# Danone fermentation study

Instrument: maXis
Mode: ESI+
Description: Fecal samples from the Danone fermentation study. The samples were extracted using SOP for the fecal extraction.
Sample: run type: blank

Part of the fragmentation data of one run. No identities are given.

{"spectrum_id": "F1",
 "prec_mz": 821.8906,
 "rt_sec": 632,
 "msms": [[87.0431, 22], [647.7728, 9], [802.8931, 39], [803.2234, 56], [803.5615, 32], [803.8833, 11], [807.2156, 9], [818.5790, 10], [819.5627, 9], [819.7534, 13], [819.9116, 35], [820.0914, 11], [820.2244, 28], [821.8912, 100]]}

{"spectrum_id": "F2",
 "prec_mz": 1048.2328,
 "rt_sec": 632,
 "msms": [[87.0436, 12], [255.1537, 4], [1023.7064, 7], [1024.1898, 6], [1025.1254, 4], [1025.2031, 4], [1044.2249, 11], [1044.7328, 29], [1045.2288, 16], [1045.7284, 18], [1046.2365, 5], [1046.7041, 95], [1048.2200, 100]]}

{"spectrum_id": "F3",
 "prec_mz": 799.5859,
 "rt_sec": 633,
 "msms": [[117.0901, 60], [233.1765, 59], [380.2464, 56], [409.2664, 60], [438.2828, 82], [467.3083, 100], [467.8111, 81], [496.3237, 83], [525.3483, 70], [554.3695, 58], [583.8948, 58], [737.5020, 80], [795.5458, 76], [796.5515, 57]]}

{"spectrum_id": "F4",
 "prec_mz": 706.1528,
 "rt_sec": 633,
 "msms": [[81.0306, 7], [87.0438, 12], [117.0923, 6], [175.1315, 6], [186.1226, 6], [233.1751, 5], [258.1642, 4], [365.1361, 68], [366.1427, 8], [702.4923, 5], [703.8161, 9], [704.1484, 11], [704.4800, 18], [706.1468, 100]]}

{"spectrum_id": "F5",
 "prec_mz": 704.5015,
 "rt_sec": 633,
 "msms": [[81.0316, 5], [87.0430, 27], [175.1257, 6], [203.1293, 5], [244.1676, 9], [257.1573, 5], [313.1938, 6], [337.1056, 6], [365.1337, 100], [366.1418, 13], [447.3041, 6], [510.3342, 6], [701.4109, 5], [702.5143, 6]]}

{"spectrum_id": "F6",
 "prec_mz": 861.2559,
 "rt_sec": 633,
 "msms": [[233.1882, 4], [496.3261, 6], [525.3557, 4], [699.9952, 4], [802.8896, 15], [803.2275, 28], [803.5563, 17], [803.8813, 7], [804.5515, 4], [858.6002, 4], [858.8144, 5], [859.2849, 5], [859.6100, 26], [861.2641, 100]]}

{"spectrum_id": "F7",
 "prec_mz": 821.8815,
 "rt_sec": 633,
 "msms": [[87.0444, 25], [200.1214, 10], [337.1140, 13], [685.4527, 17], [802.8916, 61], [803.2263, 58], [803.5507, 27], [803.8965, 35], [804.2303, 11], [818.2387, 10], [819.2599, 15], [819.9059, 40], [820.2386, 46], [821.8795, 100]]}

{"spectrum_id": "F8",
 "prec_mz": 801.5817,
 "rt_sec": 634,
 "msms": [[99.0797, 13], [101.0969, 16], [117.0916, 21], [157.1211, 14], [438.2894, 13], [467.3105, 22], [525.3485, 20], [525.8566, 15], [612.4105, 17], [621.4246, 15], [737.5132, 15], [795.5531, 27], [796.5583, 17], [801.5718, 100]]}

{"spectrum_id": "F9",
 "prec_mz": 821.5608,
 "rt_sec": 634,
 "msms": [[87.0435, 18], [200.1223, 12], [371.2383, 9], [545.3752, 8], [787.5645, 7], [802.8889, 43], [803.2302, 30], [803.5582, 31], [803.8907, 12], [818.1789, 7], [818.5808, 9], [818.7299, 7], [819.9051, 27], [821.5577, 100]]}

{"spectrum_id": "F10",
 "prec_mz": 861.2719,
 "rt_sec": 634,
 "msms": [[447.2996, 8], [641.4334, 6], [679.4614, 4], [737.4977, 5], [795.5392, 5], [802.8934, 14], [803.2264, 16], [803.5629, 17], [803.9008, 7], [804.2385, 4], [857.9566, 7], [859.2832, 23], [859.6208, 12], [861.2687, 100]]}

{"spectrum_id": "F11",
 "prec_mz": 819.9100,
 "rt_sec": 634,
 "msms": [[87.0421, 19], [337.1031, 19], [533.3389, 21], [779.0079, 19], [786.0215, 21], [802.8943, 100], [803.2224, 43], [803.5580, 20], [806.5510, 24], [815.5413, 23], [816.0695, 67], [816.5792, 44], [816.6992, 27], [817.5656, 26]]}

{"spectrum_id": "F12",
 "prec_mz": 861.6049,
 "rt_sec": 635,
 "msms": [[99.0807, 9], [337.1086, 5], [525.3629, 5], [621.4239, 5], [738.5031, 4], [802.8873, 17], [803.2298, 13], [803.5508, 15], [803.8853, 16], [859.0814, 4], [859.2772, 27], [859.6202, 22], [859.9551, 22], [861.5991, 100]]}

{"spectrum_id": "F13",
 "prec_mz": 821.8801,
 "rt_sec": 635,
 "msms": [[81.0312, 16], [87.0431, 19], [258.1615, 8], [354.2292, 7], [802.8890, 41], [803.2187, 65], [803.5576, 33], [803.8929, 23], [818.2489, 12], [818.5974, 13], [818.9002, 7], [819.8957, 20], [820.2339, 25], [821.8855, 100]]}

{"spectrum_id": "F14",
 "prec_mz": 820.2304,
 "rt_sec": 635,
 "msms": [[87.0426, 70], [99.0808, 50], [101.0670, 40], [387.2372, 34], [706.1554, 40], [802.8770, 87], [803.2241, 52], [803.5581, 100], [816.0657, 68], [817.0437, 40], [817.5497, 37], [818.2541, 55], [818.5815, 65], [820.2284, 79]]}

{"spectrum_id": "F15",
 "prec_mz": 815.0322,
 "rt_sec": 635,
 "msms": [[87.0435, 44], [175.1372, 24], [203.1319, 20], [365.1261, 17], [391.1591, 17], [661.4525, 16], [756.4930, 17], [811.6567, 35], [812.1017, 47], [812.2021, 25], [812.5563, 91], [813.0785, 19], [813.2291, 33], [815.0374, 100]]}

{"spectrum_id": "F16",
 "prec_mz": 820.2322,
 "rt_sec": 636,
 "msms": [[175.1325, 23], [802.5118, 28], [802.8869, 85], [803.2286, 93], [803.5577, 30], [803.8902, 25], [816.0400, 41], [816.5641, 48], [817.0493, 34], [817.8832, 26], [818.0834, 28], [818.2277, 28], [818.5836, 37], [820.2328, 100]]}

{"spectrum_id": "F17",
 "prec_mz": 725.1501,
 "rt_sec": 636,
 "msms": [[115.0758, 8], [145.0834, 8], [287.6834, 7], [337.1042, 7], [587.5364, 7], [685.4377, 100], [686.4412, 47], [687.4432, 13], [706.1515, 10], [721.8392, 8], [723.0291, 8], [723.1545, 13], [723.5049, 18], [725.1559, 54]]}

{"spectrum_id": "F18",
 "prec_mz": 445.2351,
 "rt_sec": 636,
 "msms": [[90.9767, 4], [101.0692, 10], [117.9600, 3], [175.9909, 4], [259.0358, 9], [343.1601, 8], [381.7180, 5], [389.1660, 4], [390.1546, 3], [399.0669, 3], [399.2356, 8], [441.6880, 3], [443.3335, 17], [445.2398, 100]]}

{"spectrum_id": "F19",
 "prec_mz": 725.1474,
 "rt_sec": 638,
 "msms": [[87.0448, 11], [257.1742, 9], [291.2152, 6], [495.2657, 9], [597.4070, 6], [685.4362, 100], [686.4407, 36], [687.4446, 14], [704.4594, 10], [706.5038, 10], [722.5046, 9], [722.5381, 8], [723.5018, 25], [725.1518, 45]]}

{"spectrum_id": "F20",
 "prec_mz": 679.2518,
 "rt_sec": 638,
 "msms": [[337.1062, 63], [338.1053, 9], [365.1375, 100], [366.1403, 19], [677.4144, 18]]}

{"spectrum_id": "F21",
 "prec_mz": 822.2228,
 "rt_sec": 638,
 "msms": [[87.0445, 17], [117.0908, 7], [337.1061, 7], [802.8982, 27], [803.2245, 28], [803.5550, 10], [803.8813, 11], [803.9190, 9], [804.2377, 9], [818.5983, 8], [819.9011, 20], [820.2438, 17], [820.5643, 26], [822.2202, 100]]}

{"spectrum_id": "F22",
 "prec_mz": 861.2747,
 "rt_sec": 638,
 "msms": [[99.0808, 4], [117.0891, 4], [360.2468, 5], [496.3262, 5], [612.4202, 5], [802.8950, 7], [803.2255, 12], [803.5610, 7], [803.8892, 7], [804.5665, 4], [858.6166, 5], [859.2719, 11], [859.6109, 27], [861.2648, 100]]}

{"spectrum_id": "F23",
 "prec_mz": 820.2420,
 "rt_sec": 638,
 "msms": [[203.1273, 21], [258.1670, 19], [802.8862, 73], [803.2175, 31], [803.5687, 19], [816.0618, 39], [816.5618, 21], [816.8639, 31], [816.9429, 22], [817.0665, 22], [818.2291, 22], [818.2685, 24], [818.6070, 23], [820.2432, 100]]}

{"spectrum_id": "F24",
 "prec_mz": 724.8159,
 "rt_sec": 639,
 "msms": [[87.0432, 21], [175.1275, 6], [200.1205, 12], [337.0966, 6], [612.4298, 5], [685.4324, 59], [686.4263, 28], [687.4502, 9], [706.1423, 7], [721.4944, 11], [722.1672, 6], [722.5114, 8], [723.1621, 21], [724.8177, 100]]}

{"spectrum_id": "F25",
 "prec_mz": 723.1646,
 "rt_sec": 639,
 "msms": [[87.0437, 67], [200.1192, 21], [203.1263, 18], [258.1609, 22], [337.1028, 25], [503.3189, 17], [545.3548, 17], [685.4330, 100], [686.4271, 39], [719.4927, 25], [720.4464, 20], [720.8432, 18], [721.5018, 64], [723.1654, 82]]}

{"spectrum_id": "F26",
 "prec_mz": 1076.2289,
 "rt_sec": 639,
 "msms": [[99.0814, 9], [419.2490, 6], [803.2260, 6], [861.5895, 6], [988.6818, 7], [1029.2993, 6], [1032.1747, 6], [1052.7191, 7], [1053.2218, 10], [1053.7532, 9], [1073.2697, 9], [1073.7528, 22], [1074.2389, 6], [1076.2310, 100]]}

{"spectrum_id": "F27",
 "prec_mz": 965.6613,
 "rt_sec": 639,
 "msms": [[99.0790, 12], [157.1222, 12], [164.1206, 13], [337.1140, 12], [365.1361, 16], [411.2791, 11], [822.2316, 17], [861.6279, 12], [961.1404, 20], [961.6761, 17], [962.6631, 18], [963.1803, 24], [963.6889, 17], [965.6596, 100]]}

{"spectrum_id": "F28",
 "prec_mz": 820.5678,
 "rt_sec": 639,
 "msms": [[87.0439, 19], [203.1255, 26], [325.2155, 22], [353.9016, 22], [355.2375, 17], [794.5450, 18], [802.8918, 37], [803.2210, 100], [803.5591, 34], [806.2349, 17], [816.5800, 41], [818.5688, 44], [818.9276, 22], [820.5735, 75]]}

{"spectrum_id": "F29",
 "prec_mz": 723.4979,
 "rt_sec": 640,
 "msms": [[87.0438, 35], [117.0918, 14], [200.1229, 16], [337.0992, 13], [685.3627, 15], [685.4406, 100], [686.4393, 45], [719.5178, 12], [719.9850, 12], [720.4523, 12], [721.4907, 29], [721.5811, 12], [721.8391, 19], [723.5009, 80]]}

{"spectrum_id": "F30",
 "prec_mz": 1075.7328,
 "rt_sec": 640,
 "msms": [[87.0442, 9], [99.0792, 7], [101.0940, 6], [418.9874, 5], [869.6145, 5], [993.7118, 5], [1030.5327, 5], [1052.7161, 7], [1053.2264, 5], [1071.7715, 5], [1072.6761, 5], [1073.2450, 19], [1073.7550, 31], [1075.7253, 100]]}

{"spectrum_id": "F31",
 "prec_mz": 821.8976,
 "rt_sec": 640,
 "msms": [[87.0432, 23], [233.1717, 8], [387.2348, 10], [429.2802, 9], [738.5101, 8], [802.8891, 37], [803.2242, 36], [803.5652, 21], [803.9038, 12], [818.2462, 14], [818.5807, 11], [819.8983, 17], [820.2362, 41], [821.8878, 100]]}

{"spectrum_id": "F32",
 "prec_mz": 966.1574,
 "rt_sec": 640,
 "msms": [[157.1180, 18], [215.1688, 11], [226.9548, 11], [763.0407, 8], [861.5981, 12], [888.0609, 8], [924.0195, 10], [942.6561, 11], [943.1378, 11], [961.7019, 18], [962.6647, 13], [963.3267, 8], [963.6912, 23], [966.1671, 100]]}

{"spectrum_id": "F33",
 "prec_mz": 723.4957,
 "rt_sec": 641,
 "msms": [[81.0314, 28], [87.0431, 45], [200.1209, 40], [203.1279, 31], [229.1403, 30], [233.1716, 13], [257.1615, 16], [287.1868, 20], [685.4322, 100], [686.4369, 36], [720.4793, 13], [721.5029, 34], [721.8488, 18], [723.5035, 77]]}

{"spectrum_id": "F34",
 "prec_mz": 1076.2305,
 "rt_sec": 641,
 "msms": [[87.0423, 17], [157.1044, 5], [229.1404, 6], [533.3514, 4], [798.9482, 4], [823.5522, 4], [1016.0718, 4], [1024.1974, 4], [1030.7086, 4], [1053.7019, 5], [1073.2590, 16], [1073.7496, 17], [1074.2538, 17], [1076.2240, 100]]}

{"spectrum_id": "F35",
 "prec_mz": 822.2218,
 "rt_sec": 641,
 "msms": [[87.0432, 14], [200.1215, 8], [337.1070, 8], [802.8901, 31], [803.2210, 31], [803.5565, 13], [803.8883, 13], [806.9092, 8], [818.5928, 9], [818.9545, 11], [819.8876, 22], [820.2412, 31], [820.5552, 28], [822.2227, 100]]}

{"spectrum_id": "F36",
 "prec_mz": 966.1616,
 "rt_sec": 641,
 "msms": [[81.0304, 10], [159.1381, 14], [585.4386, 10], [603.3889, 9], [706.1649, 11], [822.8980, 13], [942.6649, 10], [961.6798, 12], [962.1597, 9], [963.1759, 14], [963.5647, 16], [963.6869, 25], [964.1951, 17], [966.1625, 100]]}

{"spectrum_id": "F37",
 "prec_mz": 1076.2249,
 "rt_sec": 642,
 "msms": [[87.0457, 5], [261.1713, 4], [632.4252, 4], [779.2041, 5], [1052.7267, 7], [1053.2224, 8], [1053.7018, 5], [1054.2208, 4], [1071.7992, 4], [1072.2944, 5], [1073.2616, 21], [1073.7427, 30], [1074.2565, 32], [1076.2283, 100]]}

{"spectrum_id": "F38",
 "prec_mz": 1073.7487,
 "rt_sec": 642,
 "msms": [[87.0468, 21], [200.1166, 31], [203.1274, 36], [226.9516, 32], [261.1627, 23], [337.1145, 20], [577.9391, 20], [795.5501, 18], [881.5846, 20], [1052.7070, 23], [1053.2122, 29], [1053.7354, 32], [1071.7950, 20], [1073.7457, 100]]}

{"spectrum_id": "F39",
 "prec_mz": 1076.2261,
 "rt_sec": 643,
 "msms": [[87.0435, 5], [226.9478, 4], [337.1028, 2], [525.2904, 2], [534.9485, 2], [939.3612, 2], [1046.6884, 3], [1053.2391, 2], [1071.7834, 3], [1073.2504, 23], [1073.6423, 3], [1073.7478, 23], [1074.2440, 27], [1076.2246, 100]]}

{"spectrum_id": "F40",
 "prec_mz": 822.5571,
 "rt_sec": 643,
 "msms": [[81.0298, 11], [87.0431, 32], [554.3689, 9], [559.5303, 9], [705.7976, 9], [802.8886, 15], [803.2110, 34], [803.5621, 21], [803.8983, 10], [819.8934, 26], [820.2359, 68], [820.5614, 39], [820.9015, 15], [822.5627, 100]]}

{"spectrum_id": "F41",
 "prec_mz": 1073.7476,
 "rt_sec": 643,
 "msms": [[87.0443, 100], [199.0799, 28], [261.1707, 63], [341.2065, 37], [420.2811, 34], [475.3131, 29], [660.9379, 33], [1047.1387, 34], [1052.7190, 40], [1053.2184, 42], [1054.2207, 33], [1071.2484, 55], [1071.7721, 44], [1073.7404, 84]]}

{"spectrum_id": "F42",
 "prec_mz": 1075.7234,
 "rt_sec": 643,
 "msms": [[87.0433, 6], [328.7320, 3], [770.8671, 3], [1025.2794, 3], [1046.7335, 4], [1053.2279, 8], [1053.7123, 3], [1072.7910, 3], [1073.1075, 3], [1073.2457, 26], [1073.4359, 3], [1073.6534, 3], [1073.7455, 36], [1075.7285, 100]]}

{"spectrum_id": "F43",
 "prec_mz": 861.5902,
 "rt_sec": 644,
 "msms": [[157.1261, 4], [198.1231, 4], [233.1724, 5], [525.8542, 4], [583.3899, 7], [795.5558, 4], [802.8843, 9], [803.2298, 7], [803.8884, 6], [853.5856, 5], [859.2770, 19], [859.6210, 21], [859.9418, 10], [861.5995, 100]]}

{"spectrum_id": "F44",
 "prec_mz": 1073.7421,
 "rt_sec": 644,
 "msms": [[87.0431, 100], [158.9587, 17], [200.1253, 15], [203.1270, 17], [365.1382, 19], [591.3704, 15], [802.8824, 19], [823.5322, 14], [995.5870, 14], [1053.7133, 15], [1054.2219, 18], [1069.7012, 16], [1071.7539, 15], [1073.7404, 44]]}

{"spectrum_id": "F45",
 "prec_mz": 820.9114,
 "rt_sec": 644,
 "msms": [[87.0423, 46], [99.0805, 24], [101.0931, 24], [117.0907, 56], [363.9145, 27], [472.3028, 30], [496.8325, 30], [777.5280, 28], [797.5463, 33], [802.8873, 37], [803.2215, 84], [817.0731, 54], [818.5603, 36], [820.9207, 100]]}

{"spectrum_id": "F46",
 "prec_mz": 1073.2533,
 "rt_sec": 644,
 "msms": [[87.0451, 100], [115.0750, 26], [337.1087, 26], [399.2302, 33], [494.1256, 26], [591.3632, 28], [670.1880, 23], [689.5399, 29], [689.9813, 24], [1052.7227, 38], [1053.2220, 41], [1053.7184, 24], [1071.2827, 33], [1073.2532, 92]]}

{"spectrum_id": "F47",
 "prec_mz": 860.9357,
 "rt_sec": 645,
 "msms": [[99.0817, 6], [157.1241, 5], [438.7925, 5], [467.3150, 8], [496.3463, 5], [679.4832, 5], [738.5030, 8], [795.5471, 6], [802.8987, 8], [803.2305, 12], [803.5520, 7], [858.6102, 5], [859.2986, 10], [860.9344, 100]]}

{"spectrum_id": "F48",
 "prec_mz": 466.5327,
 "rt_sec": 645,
 "msms": [[118.9739, 3], [161.0135, 3], [185.0186, 3], [189.0060, 3], [189.0443, 3], [201.8958, 5], [205.1045, 3], [226.9494, 3], [284.9716, 3], [296.8643, 3], [337.1179, 4], [355.1910, 4], [449.3387, 3], [466.5372, 100]]}

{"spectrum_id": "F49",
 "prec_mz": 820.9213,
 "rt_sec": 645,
 "msms": [[87.0433, 70], [438.2879, 28], [496.3370, 29], [611.9169, 38], [640.4301, 29], [802.8939, 100], [803.2238, 82], [803.5604, 70], [803.9039, 28], [818.0698, 43], [818.2499, 34], [818.5864, 55], [819.2543, 46], [820.9124, 89]]}

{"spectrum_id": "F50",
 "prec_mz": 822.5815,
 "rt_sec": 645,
 "msms": [[87.0435, 6], [99.0780, 6], [802.9004, 14], [803.2250, 15], [803.5565, 9], [803.9019, 5], [819.5908, 5], [819.8928, 10], [820.2425, 23], [820.3057, 5], [820.5835, 22], [820.9241, 13], [821.0624, 12], [822.5701, 100]]}

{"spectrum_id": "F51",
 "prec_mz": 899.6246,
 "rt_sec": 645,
 "msms": [[81.0706, 10], [157.1249, 12], [337.1114, 10], [438.2930, 13], [525.8594, 12], [554.3708, 10], [559.5260, 15], [679.4724, 11], [850.5910, 11], [895.5869, 10], [895.9175, 10], [897.6202, 15], [897.9777, 24], [899.6313, 100]]}

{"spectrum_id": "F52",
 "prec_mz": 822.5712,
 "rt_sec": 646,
 "msms": [[87.0430, 8], [186.1306, 6], [505.3359, 8], [802.8997, 13], [803.2250, 13], [803.8881, 13], [818.5794, 8], [818.9341, 6], [819.5776, 8], [819.9127, 15], [820.2443, 15], [820.5751, 22], [820.9124, 13], [822.5687, 100]]}

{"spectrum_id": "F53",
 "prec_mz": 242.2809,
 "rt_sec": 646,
 "msms": [[85.1049, 4], [130.9684, 3], [152.9911, 3], [175.0040, 3], [242.2838, 100]]}

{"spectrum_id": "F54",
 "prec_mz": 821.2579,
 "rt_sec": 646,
 "msms": [[87.0441, 34], [101.0971, 51], [175.1290, 38], [337.1081, 38], [487.3285, 36], [621.4100, 49], [679.4600, 35], [685.4340, 36], [802.8922, 100], [803.2278, 89], [803.5664, 72], [818.5748, 67], [818.9464, 39], [821.2502, 74]]}

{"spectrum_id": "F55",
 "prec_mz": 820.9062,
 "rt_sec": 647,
 "msms": [[117.0916, 21], [337.0992, 25], [409.2683, 26], [591.3732, 24], [612.9016, 20], [679.4547, 24], [785.5023, 19], [803.5453, 38], [817.0415, 29], [817.5333, 21], [818.5739, 39], [818.9171, 25], [819.2474, 31], [820.9106, 100]]}

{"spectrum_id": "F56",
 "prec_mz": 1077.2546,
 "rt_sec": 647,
 "msms": [[87.0430, 16], [145.0848, 6], [509.8318, 6], [951.6554, 5], [1052.6996, 6], [1053.2357, 8], [1053.7396, 5], [1073.2493, 8], [1073.7424, 26], [1074.2544, 14], [1074.7552, 14], [1075.5927, 6], [1075.6504, 7], [1075.7268, 100]]}

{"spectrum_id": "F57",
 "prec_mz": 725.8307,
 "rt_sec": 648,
 "msms": [[87.0435, 10], [203.1278, 10], [229.1470, 5], [233.1715, 5], [267.1768, 5], [291.2176, 6], [685.4363, 37], [686.4340, 12], [687.4412, 4], [723.1590, 12], [723.4982, 19], [723.8368, 19], [724.1810, 16], [725.8296, 100]]}

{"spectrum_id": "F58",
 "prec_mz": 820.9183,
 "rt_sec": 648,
 "msms": [[87.0431, 38], [389.2509, 27], [699.4617, 23], [737.5006, 25], [755.0369, 24], [795.5500, 32], [802.8890, 52], [803.2014, 40], [817.5530, 48], [817.5955, 41], [817.6634, 23], [818.2281, 23], [818.5646, 28], [820.9119, 100]]}

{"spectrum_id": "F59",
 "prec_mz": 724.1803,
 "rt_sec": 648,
 "msms": [[87.0427, 55], [101.0958, 18], [115.0773, 16], [117.0896, 23], [186.1271, 16], [203.1291, 15], [244.1699, 16], [345.2326, 15], [587.5419, 17], [685.4322, 100], [686.4349, 21], [721.5021, 37], [722.5146, 18], [724.1695, 29]]}

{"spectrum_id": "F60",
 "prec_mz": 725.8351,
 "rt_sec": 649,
 "msms": [[87.0450, 8], [229.1367, 6], [475.2876, 5], [685.4390, 31], [686.4377, 14], [687.4381, 6], [723.0154, 4], [723.1607, 10], [723.4919, 18], [723.8314, 12], [724.0014, 5], [724.1792, 12], [724.2520, 7], [725.8283, 100]]}

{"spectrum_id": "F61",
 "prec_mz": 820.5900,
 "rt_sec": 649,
 "msms": [[380.7473, 70], [496.3339, 61], [641.4378, 64], [642.4406, 60], [713.4625, 56], [773.0684, 48], [790.8632, 51], [802.8915, 100], [817.0605, 92], [817.5549, 90], [817.8645, 49], [818.3970, 51], [818.6065, 61], [818.9222, 49]]}

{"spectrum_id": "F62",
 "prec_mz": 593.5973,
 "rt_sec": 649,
 "msms": [[147.9879, 6], [226.9436, 8], [231.0715, 7], [309.3177, 11], [310.3112, 100], [311.3130, 39], [327.2747, 8], [327.3286, 14], [365.1241, 9], [525.2805, 10], [550.9893, 7], [590.0668, 7], [591.3698, 7], [593.5919, 51]]}

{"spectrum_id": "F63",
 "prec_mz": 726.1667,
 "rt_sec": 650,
 "msms": [[81.0308, 11], [87.0426, 14], [117.0888, 14], [186.1217, 14], [267.1778, 6], [685.4329, 50], [686.4420, 16], [723.1589, 13], [723.4992, 17], [723.8356, 30], [724.1794, 14], [724.2439, 8], [724.5018, 15], [726.1638, 100]]}

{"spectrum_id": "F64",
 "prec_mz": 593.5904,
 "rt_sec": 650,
 "msms": [[90.9636, 7], [299.3094, 8], [309.3275, 23], [310.3102, 100], [311.2818, 11], [311.3162, 26], [327.3018, 8], [327.3359, 37], [358.3098, 8], [426.0603, 8], [590.3864, 10], [590.5629, 8], [590.7294, 20], [593.5927, 71]]}

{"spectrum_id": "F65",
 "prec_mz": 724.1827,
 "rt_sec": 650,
 "msms": [[99.0792, 16], [117.0931, 49], [203.1234, 34], [273.1875, 19], [295.8611, 15], [337.0996, 17], [587.5540, 25], [685.4278, 100], [686.4318, 25], [703.4775, 15], [720.7603, 19], [721.5109, 30], [722.5120, 34], [724.1747, 25]]}

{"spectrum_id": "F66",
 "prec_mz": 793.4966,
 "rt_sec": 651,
 "msms": [[87.0431, 10], [115.0746, 10], [131.0317, 13], [233.1772, 14], [371.2378, 17], [554.3800, 15], [641.4271, 9], [747.4885, 18], [757.0097, 10], [789.5602, 10], [789.6720, 9], [789.8671, 18], [791.5266, 12], [793.4899, 100]]}

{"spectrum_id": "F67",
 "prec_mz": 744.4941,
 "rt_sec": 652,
 "msms": [[83.0534, 13], [87.0424, 36], [117.0889, 25], [200.1169, 13], [287.1798, 13], [337.1061, 23], [363.1836, 12], [365.1329, 14], [679.0204, 12], [726.1639, 38], [740.8177, 13], [742.5234, 52], [742.8365, 48], [744.4962, 100]]}

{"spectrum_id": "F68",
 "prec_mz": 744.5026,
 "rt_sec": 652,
 "msms": [[87.0443, 16], [117.0920, 8], [329.1948, 8], [365.1411, 10], [578.9564, 7], [675.9528, 8], [724.7567, 7], [725.4899, 7], [725.8384, 18], [740.5033, 11], [741.4853, 19], [742.5114, 27], [742.8543, 30], [744.4968, 100]]}

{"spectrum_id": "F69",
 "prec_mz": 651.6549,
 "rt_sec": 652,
 "msms": [[337.1046, 100], [338.1103, 22], [648.4354, 5], [649.4415, 5]]}

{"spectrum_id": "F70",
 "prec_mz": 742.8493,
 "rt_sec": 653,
 "msms": [[87.0442, 100], [203.1285, 59], [226.9501, 67], [257.1569, 46], [279.1861, 44], [337.0996, 98], [382.2706, 45], [432.2900, 45], [724.5043, 61], [724.8236, 44], [725.5051, 54], [739.0146, 78], [739.2670, 53], [739.8279, 72]]}

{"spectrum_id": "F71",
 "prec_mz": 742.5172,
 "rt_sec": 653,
 "msms": [[87.0468, 100], [101.0712, 32], [132.9881, 33], [226.9493, 66], [258.1626, 49], [337.1092, 68], [394.2510, 34], [725.8412, 33], [737.3996, 33], [739.1805, 47], [739.7097, 43], [740.5129, 46], [740.5555, 39], [740.8261, 42]]}

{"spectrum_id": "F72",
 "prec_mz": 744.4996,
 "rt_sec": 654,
 "msms": [[81.0319, 6], [87.0420, 14], [203.1290, 9], [226.9492, 6], [229.1426, 12], [311.7044, 7], [316.2148, 8], [597.8919, 8], [725.5032, 10], [725.8269, 17], [741.4830, 9], [742.5030, 18], [742.8480, 43], [744.5009, 100]]}

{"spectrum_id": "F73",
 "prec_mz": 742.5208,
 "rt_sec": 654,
 "msms": [[87.0437, 100], [200.1157, 25], [226.9532, 25], [291.2213, 21], [729.1662, 23], [738.4843, 22], [739.0345, 30], [739.2632, 25], [739.3020, 24], [739.5175, 24], [739.5691, 20], [739.7033, 21], [740.8579, 24], [742.5156, 48]]}

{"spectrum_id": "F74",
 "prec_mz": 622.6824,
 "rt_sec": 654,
 "msms": [[226.9527, 11], [235.0063, 11], [307.1573, 13], [325.9842, 12], [337.1114, 10], [409.2719, 11], [417.2253, 12], [484.9469, 10], [573.3591, 20], [619.3716, 100], [619.4437, 22], [620.3203, 15], [620.3715, 37], [622.6754, 31]]}

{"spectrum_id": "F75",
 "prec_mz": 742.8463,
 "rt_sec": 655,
 "msms": [[81.0331, 16], [87.0432, 100], [287.1817, 22], [337.1002, 14], [353.0506, 13], [461.2256, 12], [699.7567, 12], [730.5186, 12], [739.0773, 14], [739.2574, 20], [739.5065, 33], [740.1675, 23], [741.2017, 24], [742.8458, 72]]}

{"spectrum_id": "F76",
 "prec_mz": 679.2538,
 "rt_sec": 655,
 "msms": [[337.1043, 50], [338.1090, 17], [365.1358, 100], [366.1385, 31], [367.1408, 7], [677.4178, 26]]}

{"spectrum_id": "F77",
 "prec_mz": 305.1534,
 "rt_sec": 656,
 "msms": [[91.0450, 47], [136.0849, 100], [175.0134, 70], [207.1228, 57], [212.2400, 47], [235.0987, 60], [280.9038, 57], [303.1074, 47], [303.1352, 52]]}

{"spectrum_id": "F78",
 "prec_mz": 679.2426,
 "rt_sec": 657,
 "msms": [[337.1056, 52], [338.1110, 11], [365.1356, 100], [366.1351, 24], [367.1460, 6], [676.4548, 4], [677.3992, 22]]}

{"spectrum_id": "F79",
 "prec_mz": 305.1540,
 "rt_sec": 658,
 "msms": [[82.9427, 3], [91.0568, 7], [162.9080, 2], [202.1515, 2], [212.2379, 4], [231.0849, 4], [237.9890, 4], [248.0406, 3], [303.1082, 3], [303.1363, 5], [303.1803, 2], [305.1584, 100]]}

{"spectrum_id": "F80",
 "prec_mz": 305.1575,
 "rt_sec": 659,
 "msms": [[91.0565, 5], [132.9160, 2], [138.9155, 4], [150.9151, 3], [169.0601, 2], [191.0304, 4], [238.9556, 3], [305.1573, 100]]}

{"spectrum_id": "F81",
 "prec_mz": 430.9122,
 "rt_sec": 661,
 "msms": [[75.0427, 7], [90.9764, 70], [132.9911, 7], [133.0865, 12], [158.9633, 28], [174.9682, 8], [176.9783, 9], [226.9505, 100], [365.1371, 9], [428.2381, 24], [428.3091, 12], [428.3445, 10], [428.7160, 10], [429.2834, 66]]}

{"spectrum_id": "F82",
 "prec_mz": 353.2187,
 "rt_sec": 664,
 "msms": [[120.9652, 4], [124.0869, 15], [148.0859, 19], [200.1177, 4], [230.1399, 100], [231.1408, 19], [237.9744, 4], [290.8867, 6], [344.8463, 4], [353.2209, 5]]}

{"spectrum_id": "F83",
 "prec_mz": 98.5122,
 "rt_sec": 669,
 "msms": [[80.9710, 10], [87.0042, 100], [88.0032, 8], [95.0106, 5], [96.0095, 79], [97.0090, 23]]}

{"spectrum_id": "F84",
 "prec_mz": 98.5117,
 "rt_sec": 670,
 "msms": [[77.9980, 14], [87.0030, 100], [88.9485, 7], [90.9463, 6], [95.0116, 7], [96.0094, 93], [97.0099, 18]]}

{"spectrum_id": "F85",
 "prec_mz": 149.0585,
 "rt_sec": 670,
 "msms": [[83.9520, 3], [105.0336, 13], [105.9626, 2], [110.9485, 3], [110.9725, 2], [123.9629, 2], [124.9799, 4], [126.9300, 2], [126.9697, 11], [130.0670, 2], [132.0437, 2], [140.9413, 2], [140.9541, 3], [149.0589, 100]]}

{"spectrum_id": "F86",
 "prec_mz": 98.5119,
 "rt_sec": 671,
 "msms": [[78.0005, 7], [82.9951, 4], [87.0038, 79], [88.0045, 17], [90.9451, 19], [96.0090, 100], [97.0096, 29]]}

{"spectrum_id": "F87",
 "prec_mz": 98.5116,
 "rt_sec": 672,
 "msms": [[77.9971, 6], [82.9982, 4], [87.0041, 100], [88.0045, 12], [90.9481, 9], [95.0142, 4], [96.0093, 59], [97.0107, 15]]}

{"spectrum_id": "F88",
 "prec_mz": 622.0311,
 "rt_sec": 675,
 "msms": [[105.0309, 12], [212.9264, 14], [482.1893, 9], [499.7465, 11], [540.0051, 10], [547.6840, 10], [555.2028, 14], [559.6800, 10], [565.7448, 10], [571.7062, 10], [582.7048, 10], [585.4350, 11], [595.5776, 10], [622.0273, 100]]}

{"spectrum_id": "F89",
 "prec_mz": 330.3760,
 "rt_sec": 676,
 "msms": [[105.0327, 4], [149.0598, 100], [150.0617, 10], [188.9301, 5], [226.8941, 6], [248.8811, 4], [250.8750, 6], [266.8916, 8], [268.8885, 25], [282.8845, 10], [294.8839, 5], [304.8037, 5], [318.8479, 6]]}

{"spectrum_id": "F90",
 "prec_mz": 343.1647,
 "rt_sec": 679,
 "msms": [[77.0376, 5], [105.0337, 45], [163.0743, 100], [164.0835, 14], [279.8710, 5], [280.8594, 6], [284.8585, 4], [289.8781, 4], [307.3783, 4], [318.8975, 8], [327.8692, 4]]}

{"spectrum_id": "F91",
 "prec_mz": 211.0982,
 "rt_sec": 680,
 "msms": [[105.0338, 35], [111.9840, 11], [119.9722, 10], [123.0777, 10], [149.0600, 100], [150.0630, 23], [162.0021, 10], [170.9152, 18], [187.9341, 18], [188.9040, 12], [188.9231, 34], [191.9438, 20], [193.9305, 17], [197.0107, 10]]}
